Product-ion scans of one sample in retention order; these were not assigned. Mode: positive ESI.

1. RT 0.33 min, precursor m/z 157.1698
large (> 50 %)	133.9793	142.9843
medium (15–50 %)	97.0076
small (≤ 15 %)	74.9316	78.9969	103.9977	106.9922	115.9680	118.9188	124.9695	125.0014	134.9428	136.9275	138.9623	152.9525	154.9410

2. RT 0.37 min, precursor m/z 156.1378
large (> 50 %)	133.9799	142.9842
medium (15–50 %)	97.0065	125.0024
small (≤ 15 %)	58.0684	72.9390	72.9879	78.9984	83.0497	103.9901	106.9913	115.9687	124.9711	134.9399	152.9496

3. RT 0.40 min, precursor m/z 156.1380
large (> 50 %)	133.9794	142.9843
medium (15–50 %)	97.0034	103.9956
small (≤ 15 %)	58.0682	60.9892	78.9960	83.0497	84.9580	90.9468	106.9908	115.9687	124.9732	125.0014	134.9810	138.9527	151.9901	152.9542

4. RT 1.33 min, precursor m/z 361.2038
large (> 50 %)	102.0916
medium (15–50 %)	123.1174	262.9183	338.9083
small (≤ 15 %)	81.0722	103.0957	159.0272	263.9200	269.9225	290.8981	299.9012	318.9022	320.8976	329.8852	330.3879	330.8864	356.9204	361.2014

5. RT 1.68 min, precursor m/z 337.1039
large (> 50 %)	294.9178	312.9279
medium (15–50 %)	276.9043	290.8993	295.9166	296.9169	308.9061	337.1047
small (≤ 15 %)	268.9216	269.9202	277.9084	291.8986	299.8999	309.9094	313.9255	314.9262	317.9342	326.9162

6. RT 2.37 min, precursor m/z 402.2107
large (> 50 %)	202.1068
medium (15–50 %)	123.1179	145.0509
small (≤ 15 %)	124.1213	203.1106	228.1235	329.9026	337.2079	350.8642	354.8961	359.8795	366.8719	379.8647	402.2159

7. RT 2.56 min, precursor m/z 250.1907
large (> 50 %)	234.9501
medium (15–50 %)	200.9472
small (≤ 15 %)	81.0687	116.1067	172.9697	174.9833	184.9718	191.9450	198.9278	201.9466	209.9507	215.0205	216.9407	230.9299	232.9341	234.8694	235.9512

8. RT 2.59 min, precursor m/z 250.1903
large (> 50 %)	234.9506
medium (15–50 %)	200.9458
small (≤ 15 %)	84.9613	116.1075	123.1189	163.9614	164.9280	172.9650	174.9854	182.9331	191.9410	198.9271	210.9474	216.9392	230.9308	235.9487

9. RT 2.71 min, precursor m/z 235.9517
large (> 50 %)	168.9749	198.9307	216.9417	235.9487
medium (15–50 %)	95.0864	102.0944	123.1153	156.9761	168.1398	170.9622	174.9806	188.9776	193.9504	200.9436	212.9638
small (≤ 15 %)	184.9694	199.9260	217.9419

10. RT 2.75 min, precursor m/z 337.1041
large (> 50 %)	294.9168	312.9273
medium (15–50 %)	258.8968	276.9067	299.9027	308.9078	313.9294	337.1051
small (≤ 15 %)	272.8892	288.8947	290.8961	295.9157	296.9127	297.8974	306.9069	314.9234	326.9193	331.2155

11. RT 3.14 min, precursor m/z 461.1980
large (> 50 %)	461.1985
medium (15–50 %)	459.1805
small (≤ 15 %)	244.1653	290.8960	329.8817	342.8654	359.8843	368.8800	396.8594	428.8548	446.8546

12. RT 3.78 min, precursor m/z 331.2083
large (> 50 %)	331.2095
medium (15–50 %)	329.1930
small (≤ 15 %)	143.0877	149.0596	193.9510	232.9343	269.9164	290.8990	291.9054	299.9042	308.9027

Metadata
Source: Mus musculus
Mass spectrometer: impact
Preparation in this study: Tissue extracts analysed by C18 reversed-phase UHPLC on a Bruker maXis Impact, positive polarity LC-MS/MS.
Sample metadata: material: vagina; method: C18 RP-UHPLC positive maXis Impact
Tags: SEED Grants, Mouse, Metabolomics, Vaginal Microbiome
Accession: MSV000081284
